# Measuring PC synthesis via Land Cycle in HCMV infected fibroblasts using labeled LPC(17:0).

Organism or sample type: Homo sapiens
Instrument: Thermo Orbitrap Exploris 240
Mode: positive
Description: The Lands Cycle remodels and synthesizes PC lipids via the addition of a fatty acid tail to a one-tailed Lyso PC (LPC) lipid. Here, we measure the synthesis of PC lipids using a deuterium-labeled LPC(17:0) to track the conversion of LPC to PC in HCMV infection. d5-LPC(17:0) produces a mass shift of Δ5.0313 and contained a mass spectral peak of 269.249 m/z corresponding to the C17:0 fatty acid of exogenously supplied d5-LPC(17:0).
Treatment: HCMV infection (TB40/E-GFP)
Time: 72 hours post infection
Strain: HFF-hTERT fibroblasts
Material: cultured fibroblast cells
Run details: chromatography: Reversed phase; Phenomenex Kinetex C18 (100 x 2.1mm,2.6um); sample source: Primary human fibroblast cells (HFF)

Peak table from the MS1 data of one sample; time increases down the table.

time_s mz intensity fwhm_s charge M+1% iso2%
505 695.703 2.2e5 4 1 40 -
505 653.570 1.8e5 4 - - -
505 810.635 1.1e5 8 - - -
506 637.624 6.5e5 4 1 44 -
506 634.543 3.5e5 8 1 45 -
506 714.684 2.4e5 6 - - -
506 830.707 2.1e5 4 - - -
506 738.745 1.8e5 4 - - -
506 806.606 1.5e5 12 - - -
506 788.552 1.2e5 10 - - -
506 610.410 9.1e4 14 - - -
506 650.644 8.9e4 5 - - -
506 853.694 8.3e4 3 - - -
506 812.698 1.2e6 4 - - -
506 629.512 1.0e6 8 1 54 17
506 629.588 7.4e5 8 1 42 -
506 589.519 6.7e5 6 1 55 -
506 840.591 2.3e5 5 1 47 -
506 913.818 1.7e5 4 - - -
506 672.557 1.4e5 4 - - -
506 795.609 1.2e5 16 - - -
506 852.692 9.2e4 4 - - -
507 780.671 9.5e5 4 1 57 14
507 647.522 9.5e5 6 1 38 10
507 899.802 8.1e5 4 1 58 24
507 712.645 7.8e5 6 1 53 29
507 766.574 4.9e5 7 - - -
507 481.425 4.8e5 6 1 32 -
507 790.560 3.9e5 24 - - -
507 596.527 2.5e5 3 - - -
507 618.618 2.1e5 4 1 65 -
507 864.673 2.1e5 4 1 64 -
507 888.650 1.8e5 5 1 76 -
507 591.572 1.8e5 4 - - -
507 669.578 1.8e5 7 - - -
507 594.550 1.7e5 6 1 40 -
507 752.658 1.7e5 7 1 52 -
507 885.785 1.4e5 4 1 56 -
507 836.638 1.3e5 4 - - -
507 857.756 1.2e5 3 - - -
507 797.670 9.1e4 6 - - -
507 630.479 8.0e4 9 - - -
507 866.663 6.1e5 13 - - -
507 811.667 3.6e5 10 - - -
507 666.603 1.8e5 6 - - -
507 675.666 1.6e5 4 - - -
507 562.410 1.5e5 20 - - -
507 556.534 1.4e5 4 - - -
507 607.530 9.3e4 5 - - -
507 645.485 9.3e4 7 - - -
508 313.274 6.6e5 5 1 22 -
508 663.496 1.0e5 6 - - -
508 660.613 1.0e5 9 - - -
508 871.695 8.9e4 4 - - -
509 602.587 1.1e6 8 1 49 13
509 822.600 2.4e5 8 1 55 -
509 678.640 1.9e5 4 - - -
509 861.681 1.5e5 7 - - -
509 569.514 1.3e5 3 - - -
509 653.588 1.3e5 4 - - -
509 659.484 9.8e4 4 - - -
509 784.510 9.7e4 6 - - -
509 630.548 9.5e4 3 - - -
509 620.598 9.6e5 8 1 43 12
509 839.701 8.5e5 9 1 62 -
509 656.618 5.9e5 5 1 50 -
509 806.687 4.4e5 4 1 37 -
509 713.681 4.2e5 8 - - -
509 648.556 3.8e5 4 1 54 -
509 628.587 3.7e5 5 - - -
509 721.719 3.2e5 7 1 58 -
509 732.650 2.5e5 4 1 58 -
509 1160.003 2.3e5 3 1 57 -
509 653.512 2.2e5 4 - - -
509 607.470 2.2e5 5 1 41 -
509 976.766 1.9e5 4 1 63 -
509 560.479 1.1e5 33 - - -
509 1174.816 1.1e5 4 - - -
509 660.488 8.0e4 6 - - -
510 925.818 4.6e5 4 1 57 20
510 867.666 3.3e5 14 - - -
510 652.671 2.9e5 4 1 38 -
510 1152.833 1.8e5 4 - - -
510 849.655 1.3e5 6 - - -
510 718.633 1.0e5 4 - - -
510 355.070 9.6e4 117 - - -
510 429.089 9.2e4 26 - - -
510 393.291 8.4e4 7 - - -
511 999.752 9.5e4 2 - - -
511 684.590 2.1e5 4 1 44 -
511 521.367 8.7e4 3 - - -
511 494.411 8.4e4 8 - - -
511 464.373 8.1e4 8 - - -
512 763.729 5.9e5 4 1 40 13
512 818.188 2.2e5 7 1 83 69
512 804.589 2.0e5 8 1 50 -
512 848.652 1.7e5 13 - - -
512 749.714 1.3e5 4 - - -
512 380.352 1.1e5 8 - - -
512 341.269 8.7e4 8 - - -
512 789.543 8.6e4 31 - - -
512 823.665 1.2e6 7 1 36 -
512 854.663 3.7e5 13 1 70 -
512 648.629 3.4e5 4 1 48 -
512 812.652 2.6e5 9 - - -
512 891.653 1.9e5 9 - - -
512 641.588 1.7e5 4 - - -
512 781.574 1.3e5 19 - - -
512 721.655 1.2e5 4 - - -
512 906.673 1.1e5 7 - - -
512 642.517 1.0e5 3 - - -
512 767.760 9.6e4 2 - - -
512 725.682 9.5e4 4 - - -
512 420.319 8.5e4 13 - - -
513 799.670 2.4e5 7 - - -
513 616.581 1.5e5 4 - - -
513 755.676 1.3e5 3 - - -
513 840.731 1.2e5 7 - - -
514 332.321 5.9e5 5 1 22 -
514 654.603 4.4e5 6 1 63 -
514 339.289 4.1e5 13 1 30 -
514 687.666 3.6e5 4 1 47 -
514 756.635 2.7e5 6 1 65 -
514 745.689 2.6e5 5 1 50 -
514 792.590 2.4e5 5 1 64 -
514 1217.065 2.0e5 4 1 113 40
514 638.517 1.8e5 4 - - -
514 661.595 1.3e5 5 - - -
514 666.550 1.2e5 4 - - -
514 739.661 1.1e5 5 - - -
514 673.648 1.0e5 9 - - -
514 782.703 1.0e5 3 - - -
514 814.567 9.3e4 7 - - -
514 682.635 7.2e5 5 1 61 -
514 800.652 6.7e5 16 1 43 -
514 325.274 6.0e5 5 1 21 -
514 740.658 5.0e5 5 1 48 15
514 330.305 4.9e5 5 1 23 -
514 633.486 3.2e5 6 1 46 -
514 595.530 2.9e5 5 1 46 -
514 659.635 2.4e5 4 1 45 -
514 1212.034 2.3e5 3 1 115 43
514 988.766 2.2e5 3 1 50 -
514 1164.833 2.0e5 5 1 87 -
514 661.518 1.9e5 6 1 44 -
514 656.562 1.8e5 5 1 62 -
514 668.619 1.7e5 7 1 66 -
514 1186.816 1.6e5 4 1 61 -
514 674.572 1.2e5 4 - - -
514 640.624 1.2e5 4 - - -
514 759.706 1.1e5 5 - - -
514 885.636 9.2e4 6 - - -
514 697.718 8.3e4 3 - - -
515 859.695 2.6e5 13 - - -
515 754.672 1.9e5 6 - - -
515 685.499 1.6e5 4 - - -
515 917.670 1.2e5 9 1 67 -
515 1010.748 1.1e5 3 - - -
515 535.508 9.8e4 7 - - -
515 908.645 9.2e4 8 - - -
516 747.734 9.3e5 4 1 62 16
516 773.731 2.7e5 4 1 67 -
516 638.644 1.2e5 3 - - -
516 808.620 1.0e5 26 - - -
516 864.646 9.6e4 12 - - -
516 553.519 8.8e4 4 - - -
516 849.681 6.3e5 8 1 55 12
516 844.669 2.8e5 14 - - -
516 672.607 2.4e5 9 1 42 -
516 901.819 1.9e5 4 1 70 -
516 733.718 1.9e5 4 1 63 -
516 694.592 1.2e5 4 - - -
518 666.640 1.8e5 5 1 62 -
519 848.696 8.3e5 4 - - -
519 826.713 6.7e5 4 - - -
519 590.587 5.9e5 4 1 42 -
519 622.613 4.6e5 5 1 39 -
519 780.589 4.0e5 8 1 53 -
519 608.598 3.9e5 4 1 48 -
519 630.579 2.0e5 4 1 58 -
519 709.718 1.7e5 4 1 59 -
519 802.570 1.4e5 7 - - -
519 866.743 1.2e5 6 - - -
519 763.638 9.9e4 13 - - -
519 758.606 1.2e6 7 1 42 -
519 913.818 1.1e6 4 1 62 21
519 632.634 2.6e5 4 1 54 -
519 902.666 2.4e5 4 - - -
519 727.697 2.4e5 6 1 51 -
519 850.664 1.8e5 19 - - -
519 899.802 1.7e5 4 1 64 -
519 648.558 1.7e5 8 1 56 -
519 767.559 1.5e5 35 1 47 -
519 766.675 1.2e5 6 - - -
519 871.771 1.1e5 4 - - -
519 836.615 9.3e4 11 - - -
519 927.834 9.2e4 4 - - -
519 521.367 8.3e4 3 - - -
519 537.166 8.2e4 23 - - -
520 794.687 1.2e6 4 1 46 14
